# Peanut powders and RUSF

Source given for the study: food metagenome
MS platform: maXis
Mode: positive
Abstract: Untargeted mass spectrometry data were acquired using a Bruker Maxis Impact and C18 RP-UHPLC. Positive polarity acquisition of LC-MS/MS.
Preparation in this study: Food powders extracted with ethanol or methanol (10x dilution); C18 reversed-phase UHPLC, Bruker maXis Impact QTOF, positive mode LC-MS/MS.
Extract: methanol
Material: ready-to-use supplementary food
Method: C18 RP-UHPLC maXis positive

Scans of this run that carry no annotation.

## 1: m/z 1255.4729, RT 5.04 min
mz | intensity (%)
136.0740 | 16
169.1334 | 18
183.1493 | 16
197.1296 | 38
199.1071 | 22
204.0866 | 17
217.1342 | 27
227.1036 | 85
230.1133 | 18
245.1276 | 18
274.0913 | 19
296.1969 | 54
308.1959 | 34
326.1709 | 47
327.1758 | 19
337.2238 | 19
340.1632 | 44
342.1819 | 39
365.2178 | 26
391.2399 | 19
395.2612 | 25
409.2451 | 22
453.2510 | 22
455.2690 | 30
472.2879 | 19
475.2227 | 100
476.2281 | 18
537.3052 | 23
583.3257 | 75
584.3313 | 23
638.3529 | 69
639.3522 | 26
978.5941 | 17
1032.6124 | 37
1057.5408 | 35
1058.5419 | 19

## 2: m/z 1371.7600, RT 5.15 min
mz | intensity (%)
199.1073 | 11
204.0855 | 10
226.1225 | 7
227.1025 | 36
274.0919 | 11
326.1722 | 26
327.1783 | 10
340.1615 | 16
342.1789 | 10
453.2476 | 15
454.2501 | 8
455.2641 | 12
475.2223 | 100
476.2267 | 26
477.2264 | 9
537.3026 | 9
540.2812 | 8
583.3268 | 48
584.3263 | 14
603.2852 | 17
635.3581 | 14
636.3479 | 10
638.3540 | 15
639.3585 | 8
653.3616 | 56
654.3627 | 23
908.4890 | 15
960.5601 | 7
1032.6090 | 24
1033.6244 | 12
1057.5446 | 96
1058.5433 | 72
1059.5488 | 24
1156.6136 | 11
1189.6517 | 8
1290.7146 | 10

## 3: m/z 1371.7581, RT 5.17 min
mz | intensity (%)
136.0771 | 20
204.0874 | 10
226.1186 | 11
227.1040 | 33
274.0903 | 15
292.1094 | 12
296.1967 | 11
326.1693 | 38
340.1635 | 22
365.2218 | 13
395.2681 | 12
425.2501 | 11
453.2455 | 25
455.2624 | 18
475.2232 | 100
476.2282 | 36
477.2237 | 13
540.2792 | 12
583.3272 | 49
584.3284 | 25
603.2837 | 25
635.3524 | 15
636.3472 | 18
638.3521 | 23
639.3519 | 10
653.3646 | 55
654.3672 | 26
908.5034 | 14
933.5513 | 10
1032.6166 | 28
1033.6075 | 13
1057.5486 | 98
1058.5454 | 47
1059.5422 | 21
1156.6127 | 17
1290.7101 | 10

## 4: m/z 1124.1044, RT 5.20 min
mz | intensity (%)
70.0661 | 20
86.0963 | 25
136.0750 | 48
150.0582 | 17
169.1315 | 19
183.1506 | 16
197.1302 | 36
199.1085 | 17
200.1041 | 16
217.1341 | 21
227.1022 | 84
230.1151 | 20
245.1300 | 18
249.1251 | 19
284.1249 | 23
296.1961 | 32
308.1961 | 19
326.1726 | 38
337.2289 | 23
340.1613 | 29
365.2176 | 26
455.2645 | 26
475.2216 | 75
476.2215 | 28
537.3038 | 23
583.3267 | 100
584.3225 | 27
638.3555 | 39
682.3900 | 17
809.4201 | 19
884.4493 | 19
908.4792 | 18
983.5153 | 18
1032.6130 | 21
1057.5421 | 29
1058.5541 | 21

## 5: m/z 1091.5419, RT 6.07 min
mz | intensity (%)
245.1331 | 9
274.0930 | 6
445.1394 | 6
507.1316 | 12
583.3165 | 6
1091.5455 | 100

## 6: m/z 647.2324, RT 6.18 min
mz | intensity (%)
644.0115 | 5
647.2309 | 100

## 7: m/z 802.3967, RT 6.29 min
mz | intensity (%)
122.0570 | 2
152.0689 | 4
220.0361 | 29
221.0392 | 4
250.0438 | 6
263.2365 | 2
268.0567 | 4
286.0659 | 2
337.2737 | 100
338.2772 | 23
339.2810 | 3
340.2876 | 2
430.1077 | 6
466.1303 | 3
556.3031 | 9
557.3147 | 5
586.3143 | 3
604.3234 | 3
638.3461 | 2
766.3754 | 4
767.3807 | 2
802.3936 | 5

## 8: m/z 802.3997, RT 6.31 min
mz | intensity (%)
109.0992 | 2
142.0268 | 2
152.0705 | 5
188.0894 | 3
220.0356 | 29
221.0368 | 2
250.0480 | 6
268.0552 | 4
337.2749 | 100
338.2771 | 26
466.1306 | 3
556.3019 | 11
557.3077 | 4
586.3237 | 2
766.3800 | 4

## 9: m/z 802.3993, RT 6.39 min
mz | intensity (%)
122.0586 | 8
134.0608 | 5
140.0698 | 10
152.0699 | 29
153.0733 | 2
170.0803 | 5
188.0914 | 9
206.1013 | 3
220.0374 | 16
250.0456 | 3
294.0716 | 9
337.2729 | 100
338.2771 | 23
339.2791 | 2
350.1427 | 6
460.2829 | 3
478.2940 | 6
479.2984 | 2
538.2930 | 25
539.2985 | 7
556.3033 | 99
557.3077 | 34
558.3085 | 8
568.3000 | 5
586.3125 | 17
587.3145 | 4
604.3267 | 13
605.3290 | 7
640.3470 | 2
766.3779 | 10
767.3785 | 4
784.3834 | 4
802.3979 | 10

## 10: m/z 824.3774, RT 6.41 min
mz | intensity (%)
140.0679 | 16
152.0691 | 27
153.0732 | 6
170.0803 | 10
188.0936 | 9
220.0367 | 15
290.0421 | 7
305.0853 | 16
329.0899 | 7
350.1451 | 6
361.2732 | 58
372.1251 | 6
390.1381 | 67
391.1443 | 15
408.1450 | 25
457.2325 | 14
470.1025 | 17
488.1112 | 8
500.2770 | 13
501.2807 | 7
502.2935 | 7
542.2839 | 10
556.3021 | 9
562.2914 | 15
578.2875 | 9
580.3036 | 100
581.3035 | 24
608.2976 | 6
610.3148 | 24
611.3222 | 8
626.3018 | 19
627.3098 | 9
628.3281 | 9
790.3781 | 12
806.3674 | 7
824.3810 | 92

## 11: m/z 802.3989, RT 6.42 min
mz | intensity (%)
122.0597 | 6
134.0610 | 3
140.0698 | 13
152.0695 | 22
153.0746 | 2
170.0800 | 6
188.0919 | 9
206.1001 | 3
220.0353 | 15
250.0479 | 2
276.0646 | 3
294.0749 | 9
337.2740 | 100
338.2757 | 21
339.2776 | 3
350.1435 | 5
460.2816 | 2
478.2930 | 5
538.2939 | 22
539.2961 | 8
556.3043 | 90
557.3066 | 29
558.3070 | 7
568.3020 | 3
586.3160 | 13
587.3171 | 6
588.3188 | 2
604.3243 | 8
605.3261 | 4
766.3762 | 6
784.3915 | 3
802.3967 | 9

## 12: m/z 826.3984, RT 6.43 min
mz | intensity (%)
122.0600 | 17
140.0693 | 9
152.0698 | 34
170.0808 | 6
203.1809 | 6
220.0390 | 10
294.0738 | 8
305.0823 | 7
329.0829 | 7
350.1359 | 6
361.2750 | 75
362.2793 | 20
390.1356 | 31
408.1478 | 12
457.2253 | 8
488.1125 | 5
500.2745 | 10
502.2837 | 8
542.2861 | 11
562.2883 | 28
563.2901 | 6
578.2844 | 9
580.3020 | 100
581.3085 | 48
582.3102 | 7
592.3167 | 6
610.3163 | 18
611.3182 | 15
626.3057 | 11
628.3333 | 7
629.3261 | 6
664.3486 | 5
790.3769 | 6
808.3873 | 7
824.3802 | 57
826.3939 | 21

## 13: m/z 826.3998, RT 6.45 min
mz | intensity (%)
119.0861 | 6
140.0690 | 17
152.0719 | 20
170.0796 | 7
188.0940 | 11
203.1787 | 8
220.0337 | 10
226.1475 | 5
294.0724 | 13
324.0851 | 5
329.0818 | 8
330.0916 | 8
350.1481 | 13
361.2732 | 81
362.2759 | 23
363.2805 | 6
390.1393 | 24
408.1502 | 5
457.2336 | 8
488.1157 | 11
502.3027 | 6
562.2977 | 17
563.2896 | 11
580.3038 | 100
581.3095 | 39
582.3079 | 7
592.3084 | 6
610.3211 | 16
611.3105 | 5
626.3076 | 8
629.3138 | 8
790.3806 | 7
806.3762 | 5
824.3817 | 28

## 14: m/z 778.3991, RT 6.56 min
mz | intensity (%)
106.0636 | 5
122.0600 | 7
140.0715 | 11
152.0707 | 38
188.0912 | 7
206.1029 | 6
220.0344 | 7
250.0487 | 5
276.0629 | 3
294.0748 | 6
313.2741 | 98
314.2766 | 23
350.1434 | 8
454.2966 | 8
514.2951 | 22
515.2955 | 11
516.2916 | 4
532.3037 | 100
533.3051 | 28
534.3045 | 8
562.3152 | 14
563.3099 | 4
580.3251 | 18
581.3331 | 6
742.3787 | 7
760.3895 | 4
778.3998 | 10

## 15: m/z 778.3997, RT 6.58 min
mz | intensity (%)
122.0589 | 6
140.0670 | 6
152.0702 | 14
170.0762 | 9
184.0706 | 4
188.0934 | 9
216.0587 | 4
220.0378 | 10
294.0713 | 7
313.2743 | 100
314.2756 | 19
368.1523 | 7
514.2934 | 29
515.2932 | 6
532.3048 | 80
533.3050 | 17
534.3063 | 8
544.2951 | 4
562.3094 | 17
563.3214 | 4
580.2811 | 4
580.3208 | 8
598.3367 | 4
742.3849 | 5
778.3925 | 10

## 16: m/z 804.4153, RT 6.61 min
mz | intensity (%)
152.0698 | 7
220.0363 | 28
221.0410 | 3
250.0462 | 5
268.0573 | 4
286.0637 | 3
339.2896 | 100
340.2939 | 22
341.2967 | 3
430.1099 | 5
448.1253 | 4
466.1319 | 3
558.3207 | 13
559.3196 | 2
588.3260 | 2
606.3401 | 2
768.3928 | 3
804.4069 | 2

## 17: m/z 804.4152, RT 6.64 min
mz | intensity (%)
122.0588 | 3
220.0359 | 39
250.0461 | 3
268.0541 | 3
286.0709 | 3
339.2893 | 100
340.2923 | 28
341.2985 | 2
430.1108 | 3
448.1175 | 6
466.1326 | 5
558.3179 | 11
559.3218 | 4
606.3386 | 2

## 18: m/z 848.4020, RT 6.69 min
mz | intensity (%)
120.0438 | 6
122.0588 | 6
166.0496 | 100
167.0502 | 14
178.0457 | 5
184.0664 | 15
196.0598 | 60
197.0649 | 9
214.0689 | 32
232.0825 | 6
339.2887 | 61
340.2944 | 13
349.1482 | 5
387.2890 | 6
463.2178 | 7
566.2817 | 14
567.2874 | 9
584.3041 | 6
602.3101 | 50
603.3074 | 29
604.3174 | 7
614.2979 | 6
632.3188 | 21
633.3294 | 7
650.3002 | 8
650.3478 | 11
651.2989 | 6
651.3405 | 6
830.4009 | 5

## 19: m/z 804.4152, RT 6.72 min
mz | intensity (%)
106.0646 | 3
122.0597 | 7
134.0602 | 3
140.0706 | 9
152.0697 | 25
153.0716 | 3
170.0802 | 5
188.0916 | 9
206.1024 | 4
220.0367 | 13
250.0452 | 2
294.0721 | 6
339.2896 | 100
340.2929 | 19
341.2964 | 4
350.1432 | 4
368.1539 | 3
480.3090 | 7
540.3073 | 21
541.3141 | 7
558.3195 | 91
559.3215 | 29
560.3221 | 5
570.3202 | 4
588.3298 | 18
589.3334 | 5
606.3382 | 11
607.3444 | 4
624.3549 | 2
768.3915 | 6
769.3946 | 3
786.4017 | 4
804.4125 | 7

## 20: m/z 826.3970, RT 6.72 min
mz | intensity (%)
290.0425 | 4
305.0835 | 15
329.0879 | 16
330.0871 | 4
339.2980 | 8
363.2811 | 5
372.1237 | 4
390.1375 | 58
391.1408 | 14
408.1484 | 21
409.1527 | 4
441.2368 | 4
459.2459 | 12
470.1030 | 11
471.1082 | 3
488.1163 | 10
502.2869 | 11
503.2883 | 4
540.3082 | 3
544.2984 | 11
545.2975 | 4
558.3195 | 4
559.3246 | 3
560.2596 | 3
561.2809 | 3
580.2975 | 5
581.3008 | 4
582.3220 | 6
610.3091 | 6
628.3242 | 20
629.3218 | 6
630.3287 | 3
790.3776 | 6
808.3890 | 9
809.3857 | 8
826.3964 | 100

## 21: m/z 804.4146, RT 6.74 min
mz | intensity (%)
122.0589 | 6
134.0609 | 2
140.0696 | 9
152.0698 | 17
170.0801 | 6
188.0919 | 9
206.1003 | 3
220.0365 | 14
250.0459 | 3
276.0642 | 2
294.0726 | 7
339.2892 | 100
340.2917 | 23
341.2934 | 3
350.1451 | 5
368.1533 | 2
480.3081 | 5
481.3123 | 2
540.3096 | 22
541.3138 | 6
558.3183 | 88
559.3210 | 25
560.3261 | 5
570.3207 | 4
588.3311 | 15
589.3345 | 6
606.3390 | 7
607.3464 | 3
624.3517 | 2
768.3937 | 5
769.3983 | 2
786.4031 | 3
804.4139 | 8

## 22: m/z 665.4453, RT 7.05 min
mz | intensity (%)
485.2690 | 2
665.4470 | 100

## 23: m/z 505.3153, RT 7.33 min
mz | intensity (%)
184.0750 | 5
503.3547 | 100
505.3193 | 19

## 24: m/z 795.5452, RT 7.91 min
mz | intensity (%)
184.0752 | 5
795.5456 | 100

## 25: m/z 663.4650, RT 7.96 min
mz | intensity (%)
128.9509 | 3
184.0696 | 4
663.4651 | 100

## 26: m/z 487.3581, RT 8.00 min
mz | intensity (%)
128.9577 | 4
427.3018 | 10
487.3598 | 100

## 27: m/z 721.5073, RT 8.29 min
mz | intensity (%)
184.0727 | 9
218.9187 | 4
721.5088 | 100

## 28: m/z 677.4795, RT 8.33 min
mz | intensity (%)
200.9497 | 5
231.1414 | 18
350.2570 | 67
350.7614 | 19
351.2627 | 9
353.2668 | 52
387.2373 | 7
677.4803 | 100

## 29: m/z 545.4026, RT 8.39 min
mz | intensity (%)
545.4032 | 100

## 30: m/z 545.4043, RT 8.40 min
mz | intensity (%)
193.0799 | 5
283.2644 | 5
545.4021 | 100

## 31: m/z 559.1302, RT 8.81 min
mz | intensity (%)
128.9519 | 6
301.2101 | 35
559.1329 | 100

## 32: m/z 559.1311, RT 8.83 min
mz | intensity (%)
128.9532 | 4
226.9501 | 4
301.2065 | 3
559.1309 | 100

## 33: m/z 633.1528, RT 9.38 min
mz | intensity (%)
184.0677 | 5
294.8592 | 5
329.2398 | 6
633.1485 | 100

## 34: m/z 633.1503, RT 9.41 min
mz | intensity (%)
158.9627 | 4
184.8886 | 5
226.9520 | 5
282.0534 | 4
283.2625 | 4
329.2427 | 6
342.8661 | 3
357.0635 | 4
633.1507 | 100

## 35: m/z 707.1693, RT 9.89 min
mz | intensity (%)
137.1298 | 3
200.9499 | 4
216.9204 | 6
237.1119 | 4
284.8084 | 4
707.1677 | 100

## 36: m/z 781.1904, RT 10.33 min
mz | intensity (%)
128.9541 | 4
184.0716 | 4
226.9506 | 5
284.8142 | 5
359.0234 | 4
447.2050 | 4
722.5521 | 6
781.1898 | 100

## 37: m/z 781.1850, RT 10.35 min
mz | intensity (%)
123.0442 | 4
184.0704 | 6
216.9249 | 4
226.9517 | 5
722.5470 | 7
781.1888 | 100

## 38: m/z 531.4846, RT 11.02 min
mz | intensity (%)
90.9763 | 9
107.9692 | 2
132.9843 | 2
158.9637 | 13
200.9511 | 3
226.9523 | 4
529.4078 | 3
529.4581 | 2
531.4838 | 100

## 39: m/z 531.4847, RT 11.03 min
mz | intensity (%)
90.9766 | 7
107.9632 | 2
123.0399 | 3
158.9626 | 13
184.8868 | 3
200.9510 | 4
209.0742 | 2
226.9483 | 4
529.3579 | 2
531.4845 | 100

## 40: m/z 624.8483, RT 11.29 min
mz | intensity (%)
158.9645 | 4
200.9508 | 3
216.9236 | 8
226.9485 | 9
351.9574 | 2
393.9703 | 2
413.9768 | 2
477.9889 | 4
540.0032 | 11
541.0052 | 2
558.0195 | 3
622.0274 | 100
623.0326 | 17
